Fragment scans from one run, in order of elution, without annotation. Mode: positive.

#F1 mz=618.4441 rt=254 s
103.0760: 38
113.0600: 42
117.0533: 33
117.0900: 35
129.0529: 37
133.0857: 91
147.1025: 37
221.1388: 33
227.9609: 33
228.1147: 35
237.0744: 37
266.9943: 54
287.9476: 73
309.2150: 34
353.9525: 46
365.2550: 42
369.2580: 53
407.1920: 35
445.1231: 34
455.1971: 32
506.4989: 48
571.3684: 34
575.6928: 37
590.5325: 70
601.2940: 36
601.4231: 52
602.4476: 36
616.4194: 100

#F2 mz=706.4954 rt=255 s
101.0598: 12
103.0776: 13
104.0423: 13
113.0634: 18
146.0950: 22
191.1316: 16
233.1353: 12
243.1198: 13
265.0131: 17
270.8843: 16
303.1819: 14
310.8596: 15
342.2001: 12
359.2295: 25
371.1781: 37
373.2102: 14
374.1675: 14
375.1710: 12
381.2459: 16
383.2266: 13
497.3397: 12
503.1688: 12
624.9382: 14
636.2405: 17
689.4670: 24
698.0192: 17
704.4902: 27
706.4940: 100

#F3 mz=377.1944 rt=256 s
81.0355: 38
103.0749: 21
128.0668: 21
158.0666: 40
172.9965: 25
193.1179: 43
215.1240: 39
235.0656: 24
236.2007: 23
270.2000: 26
285.1642: 29
285.2266: 20
295.1921: 24
299.2115: 44
301.1644: 24
301.2025: 26
314.1828: 21
315.1678: 23
315.1956: 53
324.1939: 29
325.2229: 24
355.1822: 34
355.2290: 33
359.2317: 29
360.1756: 51
361.1856: 25
375.1983: 49
377.1926: 100

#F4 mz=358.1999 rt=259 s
107.0483: 53
193.0517: 89
215.1449: 65
228.1895: 57
231.0085: 62
242.1505: 72
279.8931: 69
292.2143: 58
293.2170: 88
294.2151: 63
298.0802: 25
299.1606: 100
303.3108: 59
310.2045: 46
311.2068: 62
317.2090: 67
321.2054: 86
325.2129: 17
335.7692: 69
339.1604: 50
340.1932: 40
341.2628: 49
356.1993: 97

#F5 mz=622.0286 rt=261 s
89.0604: 4
131.0715: 4
163.0969: 6
193.0487: 6
198.0956: 5
226.9164: 4
228.9747: 5
237.0784: 12
248.9772: 4
254.9327: 7
265.1661: 4
267.0878: 4
286.1373: 6
287.9486: 5
291.9343: 4
351.9652: 7
352.9165: 5
352.9478: 4
370.2055: 6
383.7109: 7
394.9664: 7
413.9692: 6
414.9614: 5
420.2082: 5
441.2680: 4
540.0042: 5
570.8206: 5
622.0298: 100

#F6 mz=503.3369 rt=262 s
88.0247: 8
89.0602: 12
121.0973: 5
133.0839: 5
173.0820: 8
173.1026: 6
183.1199: 8
199.1196: 6
201.1326: 5
217.1658: 5
226.1253: 5
228.1155: 10
232.1307: 8
237.0716: 9
238.0871: 6
267.1875: 6
295.1126: 6
315.1970: 5
327.1756: 6
373.1859: 9
403.2986: 7
404.2203: 6
434.1838: 5
449.3146: 6
457.3359: 8
467.3105: 8
469.2640: 7
503.3382: 100

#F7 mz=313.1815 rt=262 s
99.1175: 15
121.0991: 12
144.9908: 14
159.1196: 18
160.0783: 16
173.0968: 16
208.8266: 14
211.1123: 20
217.0856: 16
237.1313: 13
240.0643: 17
253.2131: 15
260.1680: 7
267.1715: 12
277.1665: 24
295.1882: 9
295.2240: 9
313.1788: 100

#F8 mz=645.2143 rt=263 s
90.0638: 7
117.0457: 7
147.0685: 8
177.1135: 10
188.1247: 5
229.1247: 6
235.1332: 4
237.0728: 10
239.0989: 4
245.0498: 6
255.8752: 5
287.1774: 5
291.1606: 5
302.1299: 5
311.2624: 6
313.1955: 5
319.2264: 7
327.0092: 5
331.1750: 5
387.0930: 7
427.1339: 5
430.2513: 4
479.1909: 5
515.7714: 6
594.2239: 4
599.0582: 5
643.3088: 4
645.2189: 100

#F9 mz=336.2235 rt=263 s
85.0580: 33
99.0469: 43
149.0752: 38
149.0999: 94
163.1079: 35
183.1163: 48
193.1222: 42
196.1153: 39
199.1205: 41
201.1328: 38
243.1138: 33
243.1406: 50
244.0832: 36
253.1907: 40
257.1529: 42
263.1746: 43
270.1956: 39
272.2089: 41
273.1841: 73
275.1984: 35
276.1714: 41
289.1884: 35
290.1901: 34
295.0127: 39
299.2011: 86
304.1891: 39
317.2089: 100
334.2322: 99

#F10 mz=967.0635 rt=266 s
208.0947: 7
243.0602: 6
330.9891: 10
355.1930: 7
363.1872: 6
482.2574: 7
518.3251: 6
519.7482: 7
565.9384: 7
566.9487: 10
588.3551: 8
637.4112: 6
649.8502: 7
663.1845: 9
678.1500: 8
692.3062: 7
721.7719: 7
790.0127: 10
825.0238: 7
831.1192: 8
844.5624: 10
855.3330: 9
922.0027: 100
923.0046: 15
924.7522: 7
933.4066: 7
953.1584: 7
957.5891: 14

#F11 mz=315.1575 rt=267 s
121.0984: 10
135.0585: 10
143.0868: 8
187.0779: 72
187.1068: 15
188.0795: 24
197.1325: 14
209.0982: 16
211.1521: 15
213.0988: 14
213.1274: 12
227.1045: 17
231.1012: 10
233.1519: 10
247.1672: 12
251.1770: 12
252.1179: 11
252.1818: 10
254.1601: 14
269.1572: 21
269.1924: 22
271.1646: 12
271.2091: 13
273.1180: 7
275.1313: 9
283.1073: 9
299.2041: 22
315.1563: 100

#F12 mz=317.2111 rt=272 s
107.0851: 44
121.0976: 16
152.9317: 38
163.1080: 38
165.0722: 29
171.0062: 39
173.1328: 29
187.1130: 32
193.1168: 42
201.9515: 30
207.0696: 26
227.1836: 31
231.1635: 13
238.1749: 25
245.2237: 21
253.1539: 29
253.2050: 46
254.1898: 14
255.2042: 23
269.1966: 31
271.1746: 40
271.2036: 37
273.2277: 34
275.1600: 29
277.1462: 30
293.8943: 30
294.0973: 30
299.2143: 100

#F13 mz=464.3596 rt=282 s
133.0872: 6
146.0816: 8
165.1019: 4
190.1091: 6
194.0519: 2
224.1124: 4
250.1645: 11
251.1664: 3
270.2441: 4
271.1968: 5
286.2779: 3
296.1685: 4
309.1452: 2
337.0915: 2
341.1901: 2
351.9843: 3
355.1537: 2
365.2847: 3
387.2338: 5
417.3200: 3
418.3641: 3
420.3227: 3
431.1728: 4
448.3342: 5
449.3016: 2
456.2479: 4
462.3718: 3
464.3600: 100

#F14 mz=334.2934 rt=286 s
95.0883: 14
104.0676: 13
107.0880: 13
127.1050: 14
149.0974: 43
151.0986: 14
161.0934: 19
189.1402: 23
210.1409: 20
223.1537: 16
241.1515: 13
241.1956: 19
242.2446: 23
243.2038: 18
253.1593: 14
253.1889: 20
259.1363: 14
269.1882: 23
271.1710: 14
273.2667: 13
279.2328: 32
280.2298: 18
287.1932: 20
301.2068: 16
305.2150: 13
315.1999: 33
317.2143: 48
334.2945: 100

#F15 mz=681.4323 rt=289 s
89.0585: 6
177.1170: 4
204.0287: 5
206.0544: 8
228.1191: 8
319.2226: 5
329.2066: 5
341.2072: 5
342.1781: 5
343.1870: 30
344.1937: 8
345.2023: 100
346.2101: 29
347.2248: 4
357.1991: 4
359.2158: 17
386.2297: 7
387.2285: 8
396.2231: 4
415.2293: 6
418.2491: 5
454.2858: 4
473.1340: 6
531.2720: 4
678.4134: 7
678.4474: 8
679.3721: 5
679.4146: 6

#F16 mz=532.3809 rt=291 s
103.0747: 5
111.0489: 7
188.0871: 4
194.0519: 4
200.0981: 4
208.0908: 5
243.1234: 26
244.1098: 10
245.1221: 4
288.1411: 24
301.2291: 5
335.2339: 5
355.1658: 4
356.2807: 5
363.1877: 8
364.1938: 90
365.1977: 13
399.3017: 8
410.2430: 6
418.9804: 5
443.3295: 5
444.3287: 31
445.3260: 4
492.2007: 6
496.1984: 4
529.2985: 4
530.3582: 9
532.3818: 100

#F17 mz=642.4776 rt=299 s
89.0701: 8
123.1018: 8
133.0841: 16
177.1067: 8
184.0422: 9
215.1284: 8
219.1316: 8
257.1921: 7
272.2485: 7
289.1711: 7
308.1965: 7
328.7641: 9
346.1561: 9
347.1641: 7
366.2619: 7
367.2148: 8
372.6785: 10
411.1372: 7
493.3030: 8
507.2720: 12
511.1945: 7
511.3308: 8
558.9175: 7
603.2936: 7
603.3486: 7
608.8738: 7
640.3808: 10
642.4752: 100

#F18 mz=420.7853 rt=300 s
111.0462: 25
113.0723: 23
132.0976: 16
133.0809: 15
154.0987: 22
169.1180: 20
189.0588: 24
193.1236: 20
213.2440: 17
220.1496: 20
225.1057: 18
227.0459: 19
234.1975: 13
239.1561: 14
283.1745: 18
285.1715: 20
288.1240: 15
309.2132: 20
331.2368: 13
359.2134: 16
397.2398: 24
403.2990: 16
405.2626: 30
410.2885: 25
410.7946: 18
419.1781: 20
419.2365: 100
419.2848: 15

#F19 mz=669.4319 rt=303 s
103.0727: 6
104.0406: 9
133.0840: 8
175.0965: 7
177.1247: 7
187.1102: 8
228.1183: 8
245.1907: 7
271.2111: 11
291.0479: 8
294.0235: 8
305.2283: 8
317.2126: 100
318.2126: 23
331.1953: 7
333.1997: 22
335.1723: 6
335.2142: 13
336.2314: 10
339.4069: 8
355.1854: 7
380.2809: 6
482.2097: 9
589.0687: 8
607.0840: 7
622.0159: 9
651.1055: 9
666.4597: 7

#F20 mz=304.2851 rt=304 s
107.0907: 6
139.0690: 8
145.0985: 2
147.1160: 7
149.1259: 2
156.0908: 9
157.1241: 9
177.1687: 9
185.0988: 5
203.1381: 6
205.1625: 6
210.1329: 5
213.1250: 10
230.0428: 8
231.2121: 7
235.1342: 6
241.1602: 15
242.2089: 8
256.2864: 5
257.1901: 6
264.0711: 9
270.1870: 5
276.2682: 1
287.0977: 7
302.1743: 9
304.2848: 100

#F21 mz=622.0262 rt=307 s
131.1082: 6
133.0961: 7
178.1454: 4
193.0498: 5
211.0979: 4
227.9257: 5
228.1239: 11
228.9102: 4
245.9388: 5
247.1585: 6
267.9466: 9
279.6967: 5
305.1494: 4
305.1656: 4
315.1544: 4
334.9518: 5
351.9643: 4
389.2524: 4
392.0182: 4
414.1877: 5
431.7659: 5
454.1703: 7
496.0134: 4
523.7860: 5
540.0090: 10
558.0094: 7
590.8777: 5
622.0306: 100

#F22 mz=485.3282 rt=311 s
123.0839: 19
153.0618: 20
173.1365: 24
183.1744: 50
189.1624: 43
215.1441: 39
217.1658: 35
226.0423: 25
229.1799: 22
233.1130: 21
233.1371: 24
254.1929: 24
271.2107: 22
285.9683: 18
309.2145: 23
315.1599: 19
339.1941: 18
391.2594: 25
405.1290: 23
433.3200: 31
441.3085: 24
464.1422: 18
469.2012: 22
469.2470: 19
482.7672: 35
483.3123: 37
483.8064: 32
485.3296: 100

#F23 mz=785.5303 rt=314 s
174.1066: 2
190.1199: 2
268.2638: 100
269.2701: 18
281.1371: 2
296.1409: 2
317.2481: 3
341.2023: 2
371.1615: 2
371.3260: 84
372.3265: 21
389.1968: 2
391.0133: 2
393.3084: 2
407.2006: 3
412.7552: 2
415.2113: 2
434.1925: 2
437.1915: 30
438.1956: 8
439.2131: 2
440.3103: 2
453.2571: 2
465.1535: 2
615.2613: 2
683.4332: 2
693.7941: 2
783.4841: 3

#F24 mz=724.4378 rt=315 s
110.0337: 10
193.0555: 9
206.0553: 10
212.2313: 7
221.1305: 9
242.1137: 7
288.2558: 7
308.0623: 9
347.1662: 6
375.2034: 7
389.1452: 6
392.3058: 8
407.1771: 14
415.2309: 9
427.1545: 8
437.1956: 100
437.2612: 7
438.1956: 15
485.7693: 7
533.2949: 8
539.2820: 10
618.0726: 7
659.7741: 16
720.8427: 7
721.4332: 7
722.3632: 7
722.4626: 10
722.5317: 9

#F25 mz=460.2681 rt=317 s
117.0916: 45
119.0849: 37
135.0848: 46
144.0785: 42
145.0610: 29
147.1133: 46
157.0997: 30
193.1683: 43
205.1410: 24
212.1518: 25
230.1626: 26
281.1375: 34
317.2081: 21
341.1371: 27
362.3270: 100
363.3022: 19
397.2120: 22
415.2141: 90
416.2203: 27
417.2420: 21
421.1982: 21
423.3236: 19
426.1790: 26
439.3678: 31
441.3190: 23
441.3728: 20
442.2748: 40
458.2783: 47

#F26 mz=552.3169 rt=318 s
115.9575: 6
145.0968: 13
147.0995: 9
193.0476: 7
207.1354: 5
219.1292: 6
229.1373: 8
244.2235: 5
249.1628: 6
250.9145: 7
297.2385: 6
336.2553: 7
338.9992: 7
339.2216: 6
359.2233: 9
375.2184: 5
386.1097: 11
445.9048: 5
447.3161: 7
465.2621: 6
472.3591: 100
473.3719: 19
475.3883: 6
511.2222: 6
514.0919: 7
547.3618: 7
550.3289: 6
550.6152: 15

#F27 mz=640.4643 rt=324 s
89.0631: 10
220.1570: 9
225.1407: 10
243.1625: 10
247.1766: 9
270.2430: 14
314.2710: 23
319.2336: 10
323.2731: 10
358.2965: 37
359.3021: 27
402.3180: 63
403.3162: 11
404.3426: 11
423.8484: 10
437.1820: 16
446.3480: 100
447.3448: 28
448.3438: 9
466.9355: 9
469.8955: 11
490.3753: 60
491.3744: 43
534.3953: 21
535.4028: 10
578.4194: 13
596.4318: 16
640.4608: 88

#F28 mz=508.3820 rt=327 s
89.0610: 15
115.0798: 15
117.0862: 9
177.0340: 8
183.1178: 8
214.2625: 9
219.1419: 15
224.2027: 9
226.2190: 100
227.2141: 11
231.1368: 8
242.0947: 8
254.2247: 13
265.1436: 10
275.1720: 14
318.2001: 12
344.8680: 9
353.2578: 8
354.9830: 9
375.2628: 10
377.2737: 9
397.2839: 9
464.3666: 25
489.3300: 9
498.8565: 8
502.2887: 10
505.8218: 10
508.3792: 54

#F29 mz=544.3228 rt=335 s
87.0828: 14
129.0925: 17
147.1034: 12
161.1222: 16
187.1473: 11
205.1599: 18
208.1050: 14
216.1278: 14
228.1239: 100
229.1214: 25
294.2047: 26
311.1861: 19
318.2121: 17
320.2281: 16
335.1634: 13
337.2314: 18
339.1908: 19
340.1304: 13
341.2072: 13
342.2231: 21
357.1317: 12
359.2154: 14
472.3522: 15
501.4068: 13
502.1092: 14
514.5847: 12
528.3347: 22
536.8353: 12

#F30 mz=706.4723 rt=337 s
89.0550: 1
193.0439: 1
205.1936: 1
207.1005: 1
228.1333: 1
258.2322: 1
293.1530: 1
299.2083: 1
307.1088: 1
315.1817: 1
329.0581: 1
355.1002: 1
357.1922: 1
383.7443: 1
395.2329: 1
408.9814: 1
430.1489: 1
455.2698: 1
580.9990: 1
609.3113: 1
616.4014: 1
623.3363: 1
661.7299: 1
667.0612: 1
696.3658: 1
704.4019: 2
704.5144: 1
706.4711: 100

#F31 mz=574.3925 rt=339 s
98.9876: 6
103.0404: 6
147.0770: 7
157.0892: 6
185.0782: 6
215.0919: 6
273.1636: 7
275.1162: 7
345.1911: 6
347.1347: 6
347.1992: 7
397.3057: 7
414.2343: 6
433.2787: 6
449.2772: 6
453.2799: 8
513.1082: 8
522.2495: 5
525.3069: 7
531.0405: 6
534.1838: 5
537.6334: 6
545.3121: 7
559.3033: 6
570.8538: 6
572.3944: 9
572.4319: 13
574.3912: 100

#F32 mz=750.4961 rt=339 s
131.1085: 31
147.1024: 23
256.2184: 19
265.1473: 17
271.1926: 22
291.1608: 31
348.2366: 16
396.2208: 16
415.1360: 22
456.2924: 20
460.3013: 19
467.3318: 16
478.9956: 17
485.3648: 22
525.3241: 21
530.3725: 20
547.3551: 23
555.3715: 16
605.3350: 19
635.3754: 25
651.4186: 21
686.8521: 18
693.2745: 18
746.4960: 17
747.4643: 24
747.5071: 26
748.5546: 28
750.4918: 100

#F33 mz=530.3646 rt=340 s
85.0648: 10
103.0395: 15
131.0691: 8
187.1222: 7
213.1125: 6
221.1905: 6
225.1257: 9
228.1254: 6
230.1491: 7
249.1475: 7
283.1770: 12
315.1895: 6
358.1785: 6
368.2202: 7
376.2280: 7
379.2066: 8
381.2356: 7
389.1755: 6
389.3045: 8
435.2481: 6
447.2676: 7
489.0838: 7
490.1186: 7
500.2355: 6
515.3401: 6
528.3486: 7
528.4152: 9
530.3679: 100

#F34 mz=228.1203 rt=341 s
99.0794: 19
159.1221: 6
167.1431: 2
216.1230: 6
228.1237: 100

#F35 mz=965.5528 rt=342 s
315.1944: 1
337.1762: 100
338.1804: 20
339.1862: 3
378.2051: 6
651.3638: 20
652.3715: 6
653.3701: 2

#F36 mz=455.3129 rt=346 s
81.0596: 51
111.1222: 31
123.1153: 33
143.0870: 34
171.1109: 41
175.1483: 36
177.0962: 48
189.1617: 69
201.0309: 31
201.1330: 31
201.1689: 45
203.1774: 67
207.1716: 62
216.1424: 34
223.1298: 36
253.1645: 32
277.0582: 31
295.0811: 49
341.2111: 38
357.2800: 31
373.2852: 32
407.2975: 30
407.3365: 50
411.3257: 56
430.1609: 34
439.3591: 31
453.3313: 76
455.3133: 100

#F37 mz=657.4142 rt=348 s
101.0602: 34
159.0979: 14
171.1034: 13
178.1133: 13
186.1571: 19
197.1881: 15
222.1326: 14
228.1196: 20
259.1010: 15
295.2006: 23
339.1924: 100
340.1975: 22
341.2034: 39
342.2110: 22
342.2308: 19
343.2129: 17
355.1866: 14
380.2109: 21
424.3128: 14
444.3569: 19
446.3491: 16
509.2840: 15
571.3640: 13
616.8387: 18
632.7930: 17
655.3412: 16
655.4312: 17
655.8995: 13

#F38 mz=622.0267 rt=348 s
103.0385: 7
110.0357: 7
117.0522: 7
177.1081: 7
190.1093: 7
195.1152: 7
214.9906: 5
223.9411: 5
227.9031: 7
253.1946: 14
265.1595: 6
275.1105: 7
290.9260: 15
327.2054: 5
333.9553: 5
341.1958: 7
341.2159: 7
351.2445: 6
353.9627: 6
365.2368: 6
393.9673: 10
397.1707: 5
434.9748: 7
438.0160: 6
475.9946: 7
540.0114: 6
620.3895: 21
622.0279: 100

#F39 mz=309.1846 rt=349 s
85.1036: 67
98.9857: 64
123.1179: 53
149.0560: 80
164.1530: 30
173.1259: 52
197.1037: 23
201.9646: 14
207.1374: 100
208.1281: 14
236.1556: 36
245.2246: 68
246.2389: 77
250.1875: 17
255.2150: 60
261.2184: 40
263.8218: 15
270.2235: 50
290.1904: 36
291.2108: 48
292.2311: 26
293.1525: 61
307.2182: 56

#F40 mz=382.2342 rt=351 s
145.0864: 5
176.1517: 7
204.1429: 4
215.1376: 3
265.2552: 5
270.1690: 5
273.0753: 3
285.9667: 3
291.1574: 2
296.2006: 2
309.2284: 3
313.0835: 5
319.1694: 4
319.2112: 2
320.2347: 11
327.2014: 4
341.2072: 100
341.2717: 5
342.2117: 22
343.2043: 11
347.2976: 3
357.1779: 7
358.2209: 1
358.7042: 4
359.2118: 3
361.2368: 4
365.3224: 6
382.2327: 6

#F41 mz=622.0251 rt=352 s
198.1280: 7
205.1402: 6
224.9796: 5
243.9260: 6
247.0747: 6
263.1816: 5
267.9463: 8
272.9319: 8
274.9213: 5
290.9313: 5
301.1899: 5
304.1157: 5
328.6573: 6
333.1049: 6
342.1998: 5
396.9442: 6
450.2869: 6
455.9836: 6
462.8242: 6
464.4182: 9
475.9803: 5
558.0305: 9
558.7734: 5
591.3068: 6
601.8197: 5
618.3988: 6
619.4027: 13
622.0259: 100

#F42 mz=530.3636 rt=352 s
89.0598: 12
133.0846: 18
191.1075: 9
193.0507: 11
208.0954: 8
208.8196: 9
217.0699: 9
228.1216: 10
241.1555: 7
247.2043: 7
301.2097: 7
327.2596: 8
357.1647: 10
373.2205: 13
421.3069: 7
440.3019: 8
469.2908: 13
470.2875: 8
472.8375: 7
491.2367: 8
503.3034: 9
523.2640: 7
524.3054: 8
527.8312: 15
528.3400: 11
528.4019: 17
528.4432: 8
530.3651: 100

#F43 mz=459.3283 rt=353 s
97.1043: 3
116.0824: 4
140.0691: 4
161.1317: 2
174.9576: 2
177.1049: 2
187.1486: 3
189.0155: 2
199.1458: 3
201.1647: 2
203.1701: 2
225.1661: 3
228.1152: 2
269.0114: 2
307.1128: 3
344.3007: 2
369.1237: 2
378.1934: 2
393.3183: 2
395.2446: 3
410.2823: 3
410.3166: 3
432.1936: 3
436.1901: 3
437.3233: 4
439.2924: 3
457.2207: 3
459.3284: 100

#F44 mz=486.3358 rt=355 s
89.0613: 10
133.0871: 26
167.1410: 12
177.1110: 10
189.1239: 11
221.1335: 10
228.1183: 13
235.1642: 9
239.1530: 12
253.1262: 9
253.1543: 9
270.9854: 10
275.2350: 10
291.0845: 9
298.6768: 12
307.1400: 11
319.2237: 9
327.1966: 11
382.1841: 11
413.3158: 10
437.3387: 10
439.1970: 10
447.2487: 9
467.3259: 11
469.3536: 10
472.3063: 10
474.8062: 10
486.3420: 100

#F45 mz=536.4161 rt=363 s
145.0170: 1
240.2375: 2
254.2008: 2
254.2490: 100
255.2513: 15
256.2521: 2
272.2533: 1
327.2140: 1
377.2841: 1
386.2902: 1
419.2191: 1
492.3918: 8
493.3264: 2
493.3976: 2
494.3980: 2
495.3436: 2
522.4147: 1
533.3461: 1
533.3838: 1
536.4147: 27

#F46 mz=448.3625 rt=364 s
212.2382: 2
254.2477: 100
255.2507: 17
256.2681: 1
404.3366: 2
405.3346: 1
406.3482: 2
448.3640: 12

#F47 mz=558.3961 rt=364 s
133.0895: 2
145.1209: 2
147.0787: 2
177.1118: 2
187.1142: 2
189.0403: 2
192.1293: 3
193.1408: 2
205.1116: 2
215.1801: 2
221.1395: 2
261.1482: 2
305.1549: 12
321.2470: 2
327.2063: 2
330.7234: 2
332.2308: 2
341.1587: 2
383.7519: 2
415.2243: 2
447.2649: 4
496.3647: 2
497.2906: 2
535.9498: 2
539.4208: 2
555.3352: 2
556.4447: 3
558.3979: 100

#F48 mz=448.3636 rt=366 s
103.0742: 11
127.1471: 18
161.1378: 11
179.1168: 14
199.0961: 13
241.0391: 15
253.1596: 13
254.2491: 100
255.2459: 10
275.1673: 18
299.2377: 9
304.0801: 10
309.2722: 17
335.9936: 9
337.1728: 9
338.1609: 9
342.1215: 18
349.2026: 16
366.9696: 12
377.1870: 13
387.1939: 13
389.2132: 16
401.1576: 11
404.9339: 10
405.1817: 11
433.3305: 11
443.3026: 14
446.3349: 10

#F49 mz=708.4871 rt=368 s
131.0719: 4
147.0964: 6
177.1165: 6
207.1353: 5
209.1171: 5
221.1400: 6
231.1787: 5
233.1863: 32
268.1769: 6
277.2175: 16
321.1989: 4
321.2339: 8
322.2826: 5
335.1653: 5
343.2251: 8
345.1634: 5
388.2281: 5
389.1596: 5
391.2051: 5
537.2528: 6
560.4196: 6
561.4133: 7
593.0353: 7
625.0105: 5
643.3315: 4
691.4620: 18
705.4278: 5
708.4869: 100

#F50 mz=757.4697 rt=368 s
131.0588: 2
133.0892: 2
233.1892: 1
234.1950: 1
237.0729: 1
240.2324: 1
275.1965: 1
287.1423: 2
289.1473: 1
335.2341: 2
379.2497: 2
422.2220: 3
427.2853: 2
437.1830: 1
453.1575: 2
479.2437: 1
491.2210: 1
602.4443: 1
615.3676: 2
685.3673: 3
693.5071: 2
712.4573: 2
753.5405: 2
754.5228: 3
755.4465: 2
755.5328: 1
755.9256: 1
757.4689: 100

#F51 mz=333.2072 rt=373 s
171.1138: 20
179.1409: 16
188.0268: 13
193.0018: 7
212.1559: 17
223.0616: 21
237.2992: 12
245.1785: 18
269.1358: 28
273.1497: 15
277.0927: 22
285.1794: 11
331.1376: 16
331.1756: 8
331.2290: 31
333.2076: 100

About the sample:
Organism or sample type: Homo sapiens
Acquired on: maXis
Preparation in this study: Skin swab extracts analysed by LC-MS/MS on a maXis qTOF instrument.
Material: skin swab extract
Study: skin swabs
Keywords: skin swabs, lesions
MassIVE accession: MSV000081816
